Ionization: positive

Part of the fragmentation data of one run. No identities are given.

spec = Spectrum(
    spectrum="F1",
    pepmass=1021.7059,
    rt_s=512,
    moz=[1021.7078, 1019.8190, 1019.7242, 1018.7647, 1017.6899, 811.5034, 622.0201, 540.3685, 529.4680, 417.2907, 289.7953, 284.8232, 277.1392, 227.1989, 193.1232, 183.1754, 182.0870, 141.0507],
    int=[100, 2, 2, 2, 2, 2, 2, 2, 2, 2, 2, 2, 2, 7, 2, 2, 2, 2]
)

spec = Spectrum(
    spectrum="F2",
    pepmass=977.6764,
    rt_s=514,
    moz=[977.6795, 975.1870, 974.6830, 973.7381, 973.6572, 973.5714, 890.5468, 890.0889, 809.5806, 717.4407, 711.4615, 687.5511, 565.2385, 445.0584, 315.2098, 228.2011, 227.1975, 227.1592],
    int=[100, 2, 1, 2, 1, 1, 1, 2, 2, 2, 1, 1, 1, 1, 1, 1, 4, 1]
)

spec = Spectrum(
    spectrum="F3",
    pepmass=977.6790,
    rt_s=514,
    moz=[977.6808, 974.7315, 973.7302, 973.6662, 919.3088, 901.1204, 819.6264, 722.7741, 660.5447, 643.4456, 363.9018, 329.1551, 247.0278, 228.2015, 227.1987, 211.1029, 195.1510, 165.0525],
    int=[100, 2, 3, 1, 2, 1, 1, 1, 1, 1, 1, 1, 1, 2, 3, 1, 2, 1]
)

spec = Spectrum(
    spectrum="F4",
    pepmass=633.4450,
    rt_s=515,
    moz=[633.4474, 631.5223, 631.4500, 630.5168, 630.4053, 630.0773, 521.3229, 520.3499, 481.2503, 445.3441, 415.2812, 409.1949, 329.2304, 279.0531, 211.0889, 195.8038, 101.0679, 99.0414],
    int=[100, 7, 21, 7, 6, 7, 14, 7, 6, 6, 5, 15, 23, 9, 9, 7, 6, 6]
)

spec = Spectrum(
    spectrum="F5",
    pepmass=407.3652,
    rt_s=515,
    moz=[407.3696, 405.3519, 405.1707, 270.2474, 255.2221, 217.1937, 203.1791, 192.1763, 190.0968, 189.1699, 184.0707, 175.1501, 149.1303, 147.1161, 145.0941, 135.1136, 121.0978, 109.1002],
    int=[100, 10, 13, 8, 11, 13, 43, 11, 8, 11, 9, 16, 11, 22, 14, 12, 16, 18]
)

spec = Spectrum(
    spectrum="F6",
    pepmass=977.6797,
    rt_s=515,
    moz=[977.6797, 975.7226, 975.6612, 974.7159, 973.6998, 973.6548, 973.5002, 963.8216, 962.1149, 942.4781, 819.5946, 657.3360, 649.4039, 519.3475, 384.2566, 369.3319, 227.2024, 162.9080],
    int=[100, 2, 1, 1, 2, 2, 2, 2, 2, 1, 1, 2, 2, 1, 2, 2, 4, 1]
)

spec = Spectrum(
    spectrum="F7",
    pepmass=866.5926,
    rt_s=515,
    moz=[866.5988, 864.6452, 864.5980, 864.0976, 863.6682, 863.4072, 862.5927, 838.8201, 790.2891, 697.4872, 621.4195, 556.4364, 534.9606, 489.2170, 446.3428, 369.2592, 327.1677, 184.0699],
    int=[100, 7, 5, 5, 12, 6, 11, 6, 6, 5, 6, 5, 5, 5, 5, 8, 6, 15]
)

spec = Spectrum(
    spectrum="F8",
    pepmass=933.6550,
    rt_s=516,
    moz=[933.6519, 931.6605, 930.6382, 930.5360, 929.6702, 929.5727, 814.0079, 762.5261, 385.3630, 365.1956, 347.1584, 284.1216, 279.1160, 259.8297, 227.2007, 225.0960, 208.9108, 175.1314],
    int=[100, 3, 4, 3, 2, 2, 2, 2, 2, 2, 2, 2, 2, 2, 3, 2, 2, 2]
)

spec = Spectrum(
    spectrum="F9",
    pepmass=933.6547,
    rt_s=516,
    moz=[933.6547, 931.6970, 931.6321, 930.7006, 930.6473, 929.6653, 929.6036, 929.5564, 920.7050, 855.5701, 734.4892, 733.4584, 430.8056, 411.1426, 227.1970, 125.0965, 107.0910, 97.0630],
    int=[100, 1, 2, 1, 1, 2, 1, 1, 1, 1, 1, 1, 1, 1, 4, 1, 1, 1]
)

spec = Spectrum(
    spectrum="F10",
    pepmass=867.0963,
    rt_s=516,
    moz=[867.0993, 865.5131, 865.3273, 864.6205, 863.6295, 850.5821, 563.4024, 477.3373, 430.0503, 413.2206, 331.7251, 307.7274, 299.2244, 293.2035, 248.1566, 227.1951, 184.0678, 117.0894],
    int=[100, 8, 5, 20, 15, 6, 5, 5, 6, 5, 8, 5, 7, 7, 5, 11, 7, 10]
)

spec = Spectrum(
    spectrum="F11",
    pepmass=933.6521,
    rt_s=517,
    moz=[933.6526, 931.6765, 931.6230, 930.6978, 929.7125, 929.6219, 929.4543, 904.6852, 812.6451, 733.4722, 689.4378, 228.2021, 227.1998, 211.1043],
    int=[100, 1, 1, 1, 2, 1, 1, 1, 1, 1, 1, 1, 2, 1]
)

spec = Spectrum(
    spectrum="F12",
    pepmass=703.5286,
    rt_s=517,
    moz=[703.5323, 701.4968, 700.5095, 699.4960, 649.0992, 648.7731, 621.4195, 588.3904, 489.3239, 411.3728, 401.2864, 395.3757, 275.1431, 247.1446, 234.1773, 186.1182, 177.1115, 108.0792],
    int=[100, 13, 13, 7, 5, 5, 5, 7, 7, 5, 7, 5, 5, 5, 5, 5, 6, 5]
)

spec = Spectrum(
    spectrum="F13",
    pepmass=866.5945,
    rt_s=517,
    moz=[866.5987, 864.6565, 864.6089, 864.5449, 863.6585, 863.5828, 863.5276, 862.6591, 862.5903, 567.2108, 467.4047, 277.1931, 227.1998, 184.8895, 184.0683, 175.1301, 165.0831, 143.1093],
    int=[100, 12, 10, 7, 8, 7, 7, 8, 12, 7, 6, 7, 22, 6, 12, 9, 6, 6]
)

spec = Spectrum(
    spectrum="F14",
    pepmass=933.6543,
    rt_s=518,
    moz=[933.6552, 931.6619, 929.6945, 929.6366, 929.5960, 773.5483, 761.9925, 733.4630, 681.3336, 601.4500, 573.4879, 413.2966, 379.0015, 276.1119, 261.1331, 251.1536, 227.1988, 195.1024],
    int=[100, 4, 4, 3, 2, 3, 2, 3, 2, 2, 2, 2, 2, 2, 2, 2, 4, 2]
)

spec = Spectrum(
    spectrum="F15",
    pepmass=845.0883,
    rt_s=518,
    moz=[845.0855, 843.5687, 842.5604, 841.7138, 841.5744, 806.0447, 571.2850, 563.3690, 519.3582, 485.3438, 365.2612, 303.2061, 233.1744, 231.1651, 184.0725, 175.1295, 168.1275, 141.0867],
    int=[100, 27, 9, 6, 16, 6, 5, 6, 6, 5, 5, 6, 7, 5, 7, 7, 7, 5]
)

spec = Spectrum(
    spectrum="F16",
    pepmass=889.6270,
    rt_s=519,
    moz=[889.6265, 887.6579, 887.6196, 887.5334, 886.6475, 885.6644, 885.6310, 689.4510, 585.3494, 228.1991, 227.2019],
    int=[100, 1, 1, 1, 1, 1, 1, 1, 1, 1, 2]
)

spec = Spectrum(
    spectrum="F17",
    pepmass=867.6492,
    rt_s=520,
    moz=[866.0889, 865.5844, 864.6260, 864.5698, 863.5811, 795.9192, 757.5307, 578.5679, 474.3191, 281.1156, 255.1524, 229.2082, 227.2008, 227.1730, 184.0770, 179.1054, 153.0902, 117.0942],
    int=[15, 10, 11, 10, 18, 7, 6, 7, 8, 9, 6, 7, 100, 8, 21, 6, 7, 8]
)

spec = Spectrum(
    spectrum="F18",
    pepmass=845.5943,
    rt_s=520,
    moz=[845.5960, 844.0818, 843.8016, 843.5839, 842.7076, 842.6487, 842.6123, 842.1061, 841.6397, 841.5412, 645.4348, 593.4546, 399.1955, 262.2001, 227.1971, 184.0770, 173.0772, 161.1157],
    int=[100, 2, 1, 6, 1, 1, 2, 2, 2, 1, 1, 1, 1, 1, 1, 2, 1, 1]
)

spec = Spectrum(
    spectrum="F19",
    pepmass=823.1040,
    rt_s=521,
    moz=[821.5881, 819.6089, 819.5592, 611.9601, 425.3083, 359.2857, 349.2522, 291.7077, 291.2194, 233.1730, 228.2045, 227.2001, 227.0959, 204.1513, 175.1333, 149.1021, 117.0902, 115.0711],
    int=[14, 17, 15, 6, 10, 6, 9, 11, 10, 23, 22, 100, 8, 19, 16, 7, 28, 19]
)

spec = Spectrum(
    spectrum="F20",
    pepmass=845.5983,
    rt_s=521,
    moz=[845.5983, 844.0735, 843.5864, 842.6335, 842.5867, 841.6525, 645.4220, 227.2002, 184.0728],
    int=[100, 1, 2, 1, 1, 1, 1, 1, 1]
)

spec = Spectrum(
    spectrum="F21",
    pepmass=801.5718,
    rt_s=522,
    moz=[801.5714, 799.5745, 799.3959, 798.1402, 797.6182, 797.5618, 797.4575, 617.4539, 601.3943, 585.4272, 506.9156, 327.2011, 244.8303, 227.2012, 206.1342, 191.1094, 184.0716, 147.1163],
    int=[100, 4, 3, 3, 4, 3, 2, 3, 2, 3, 2, 2, 2, 6, 3, 3, 3, 2]
)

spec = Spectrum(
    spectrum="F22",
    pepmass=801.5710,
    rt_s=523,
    moz=[801.5721, 799.6412, 799.6033, 799.5416, 798.6066, 797.6459, 797.5762, 761.5905, 711.7887, 636.4732, 635.4568, 601.4253, 601.3883, 517.3214, 358.9377, 227.1998, 184.0713, 175.1325],
    int=[100, 1, 1, 2, 2, 1, 1, 1, 1, 1, 1, 1, 1, 1, 1, 1, 2, 1]
)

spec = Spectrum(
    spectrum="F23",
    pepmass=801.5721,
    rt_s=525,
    moz=[801.5715, 798.6084, 797.6144, 637.4652, 601.3924, 227.1956, 184.0729],
    int=[100, 1, 1, 1, 1, 1, 1]
)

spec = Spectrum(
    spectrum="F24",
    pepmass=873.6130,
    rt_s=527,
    moz=[873.6077, 871.7188, 871.6773, 871.6104, 869.6850, 643.3492, 575.8912, 505.3738, 497.3736, 371.2669, 355.2782, 349.2570, 300.7285, 291.2141, 273.1926, 233.1766, 87.0946, 87.0783],
    int=[100, 8, 9, 15, 7, 7, 7, 7, 7, 7, 8, 7, 7, 10, 9, 17, 8, 8]
)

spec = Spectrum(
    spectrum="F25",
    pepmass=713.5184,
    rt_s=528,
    moz=[713.5212, 711.5262, 710.9920, 710.4916, 695.3875, 681.5226, 653.7672, 583.3951, 547.6487, 460.7610, 454.2336, 452.8203, 447.3188, 387.2661, 365.1687, 305.1524, 249.1847, 208.1146],
    int=[100, 9, 4, 5, 3, 3, 4, 5, 4, 5, 5, 4, 3, 3, 4, 4, 3, 5]
)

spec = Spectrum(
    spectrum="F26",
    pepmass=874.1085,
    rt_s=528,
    moz=[874.1069, 872.1219, 871.6923, 871.6158, 871.1234, 870.6686, 737.4903, 320.2328, 262.1922, 261.1320, 233.1700, 199.1708, 184.0674, 134.0693, 117.0857, 115.0727, 101.0941, 75.0409],
    int=[100, 5, 5, 20, 9, 6, 5, 5, 4, 5, 5, 5, 5, 4, 5, 4, 7, 6]
)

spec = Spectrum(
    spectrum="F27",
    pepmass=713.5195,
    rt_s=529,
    moz=[713.5202, 711.5601, 711.5007, 710.4766, 654.4401, 547.4749, 517.3918, 513.3319, 438.2690, 405.2581, 389.2554, 309.2204, 307.7124, 233.1759, 186.1225, 175.1059, 108.0855, 99.0772],
    int=[100, 3, 2, 2, 1, 1, 2, 2, 1, 1, 1, 1, 1, 1, 1, 1, 1, 1]
)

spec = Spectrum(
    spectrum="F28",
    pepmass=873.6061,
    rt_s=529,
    moz=[873.6039, 871.6327, 871.5839, 871.1284, 869.5891, 863.1210, 737.5082, 679.4533, 641.4384, 587.5433, 515.8134, 284.8406, 226.1642, 205.1605, 184.0738, 168.1248, 137.0550, 117.0899],
    int=[100, 6, 7, 4, 3, 5, 4, 6, 4, 3, 4, 3, 4, 3, 8, 3, 3, 7]
)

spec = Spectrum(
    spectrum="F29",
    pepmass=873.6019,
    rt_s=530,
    moz=[873.6011, 871.6252, 871.1285, 870.6338, 869.6575, 869.5688, 858.5944, 834.2719, 785.6129, 647.5612, 505.3391, 461.1847, 413.2872, 389.2615, 331.2239, 244.1628, 223.0938, 184.0719],
    int=[100, 12, 6, 4, 3, 3, 3, 5, 4, 3, 4, 3, 4, 4, 3, 3, 3, 12]
)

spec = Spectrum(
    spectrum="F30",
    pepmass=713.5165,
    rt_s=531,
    moz=[713.5188, 711.9454, 711.5479, 710.5604, 710.5176, 709.9811, 653.7800, 513.3328, 512.3317, 459.8046, 417.0640, 327.2071, 312.2252, 215.1442, 195.1439, 186.1216, 94.0686, 83.0836],
    int=[100, 1, 3, 1, 1, 1, 1, 1, 1, 1, 1, 1, 1, 1, 1, 1, 1, 1]
)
